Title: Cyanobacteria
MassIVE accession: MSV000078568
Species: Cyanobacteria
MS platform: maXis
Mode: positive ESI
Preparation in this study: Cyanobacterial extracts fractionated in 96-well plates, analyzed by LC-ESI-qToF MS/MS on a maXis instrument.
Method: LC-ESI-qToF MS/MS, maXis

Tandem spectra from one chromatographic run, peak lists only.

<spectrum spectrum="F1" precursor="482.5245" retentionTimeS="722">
<productMz>157.085 158.964 175.953 221.966 226.253 226.949 240.260 242.283 254.282 256.307 312.041 348.989 371.165 419.150 434.423 439.260 441.298 442.296 448.072 450.746 462.158 462.503 464.521 479.530 480.223 480.518 480.547 482.527</productMz>
<relInt>7 7 7 6 18 11 6 7 13 8 7 8 8 6 6 7 5 7 8 8 7 7 7 7 6 20 43 100</relInt>
</spectrum>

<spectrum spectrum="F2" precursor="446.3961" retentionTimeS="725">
<productMz>91.054 106.085 110.059 123.082 124.083 133.105 136.086 138.053 150.096 151.078 158.964 164.110 166.126 176.111 180.140 188.984 208.220 226.950 239.942 243.950 296.330 297.332 361.343 362.407 418.433 429.381 444.456 446.399</productMz>
<relInt>4 5 7 4 5 4 4 6 5 5 7 4 5 5 4 4 4 7 4 5 18 7 4 5 5 6 5 100</relInt>
</spectrum>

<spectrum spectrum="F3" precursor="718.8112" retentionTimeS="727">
<productMz>107.966 135.117 158.964 184.888 200.133 226.950 242.096 243.293 243.949 264.930 272.206 279.162 319.179 320.236 379.921 385.702 403.111 430.911 431.177 447.083 466.531 491.237 553.380 634.875 715.400 715.447 715.942 718.816</productMz>
<relInt>11 9 11 9 10 24 10 10 12 14 10 9 10 9 10 9 9 24 11 9 28 9 10 9 10 9 9 100</relInt>
</spectrum>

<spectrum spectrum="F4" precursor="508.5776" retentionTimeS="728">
<productMz>226.948 244.931 257.302 264.276 270.312 271.979 284.333 285.330 287.067 304.977 312.744 345.177 371.158 373.157 440.149 441.138 441.304 487.481 500.267 505.277 505.324 505.365 505.527 506.340 506.555 506.765 506.796 508.580</productMz>
<relInt>1 1 1 1 1 1 2 1 1 1 1 1 2 1 2 1 1 1 1 1 2 1 1 1 3 1 1 100</relInt>
</spectrum>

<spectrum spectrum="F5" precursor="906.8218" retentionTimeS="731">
<productMz>124.077 138.077 158.965 163.148 226.950 233.038 245.096 329.837 331.284 362.930 430.917 469.930 498.899 503.258 535.281 566.245 566.889 631.474 634.870 659.014 702.865 703.868 770.844 770.977 838.814 903.550 904.536 904.572</productMz>
<relInt>10 9 10 10 100 10 9 10 10 34 29 10 22 15 11 20 23 9 49 9 18 14 41 10 17 18 11 11</relInt>
</spectrum>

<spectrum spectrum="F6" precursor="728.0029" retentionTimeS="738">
<productMz>217.109 226.955 323.192 352.799 369.189 386.022 386.969 397.750 404.418 409.167 439.402 453.925 456.855 466.543 498.899 499.293 543.007 627.924 658.352 659.361 660.774 685.365 685.434 685.535 686.440 687.437 692.802 728.009</productMz>
<relInt>5 6 6 5 6 6 5 7 6 5 6 5 5 6 9 5 5 6 5 5 5 6 100 7 68 8 6 17</relInt>
</spectrum>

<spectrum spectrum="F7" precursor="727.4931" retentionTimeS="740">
<productMz>158.961 184.891 209.952 216.918 217.094 226.951 245.109 341.162 368.398 385.057 422.870 431.929 434.892 466.528 468.547 498.893 556.844 557.784 596.908 684.571 685.435 686.436 687.446 687.809 688.449 706.129 725.582 725.687</productMz>
<relInt>5 6 4 6 6 9 5 5 5 6 5 5 5 6 5 6 5 5 6 6 100 41 23 5 7 6 6 5</relInt>
</spectrum>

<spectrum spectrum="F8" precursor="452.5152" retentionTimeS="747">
<productMz>134.094 144.979 158.154 158.963 159.966 188.989 190.155 216.921 227.959 229.850 249.921 261.019 271.133 287.087 312.312 322.255 341.221 356.111 371.149 379.328 392.339 413.263 415.045 449.319 449.385 449.830 450.406 452.515</productMz>
<relInt>7 6 6 6 6 10 8 6 7 5 6 6 6 6 6 7 6 6 12 11 6 7 6 6 7 6 100 71</relInt>
</spectrum>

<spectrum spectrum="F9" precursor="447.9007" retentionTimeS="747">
<productMz>135.102 158.963 160.115 160.982 188.982 226.947 227.953 242.925 243.929 244.928 259.023 286.824 314.969 334.359 336.087 338.283 368.807 378.314 379.321 380.998 381.282 381.690 445.275 446.287 446.390</productMz>
<relInt>27 18 20 26 40 25 23 15 21 19 22 23 24 28 17 17 17 100 52 19 20 25 39 17 24</relInt>
</spectrum>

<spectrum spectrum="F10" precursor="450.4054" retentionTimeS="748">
<productMz>137.041 163.889 168.858 174.141 183.112 190.159 216.924 224.049 226.978 227.947 243.935 259.027 267.189 282.313 306.226 307.224 308.217 309.736 320.104 322.252 323.260 333.113 364.311 378.312 379.323 380.036 380.313 450.408</productMz>
<relInt>2 2 2 2 2 7 2 2 2 2 2 5 2 2 2 2 2 2 2 6 2 2 2 19 5 2 5 100</relInt>
</spectrum>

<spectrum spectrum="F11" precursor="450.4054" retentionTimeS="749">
<productMz>134.094 180.991 190.159 191.159 216.927 222.206 226.953 243.943 244.920 252.754 257.925 259.022 260.026 261.025 306.222 307.227 322.249 324.958 338.298 378.313 379.319 380.314 396.933 409.030 447.196 447.389 448.397 450.409</productMz>
<relInt>1 1 2 1 1 1 3 1 1 1 1 2 1 1 1 1 1 1 1 11 4 1 1 1 1 1 1 100</relInt>
</spectrum>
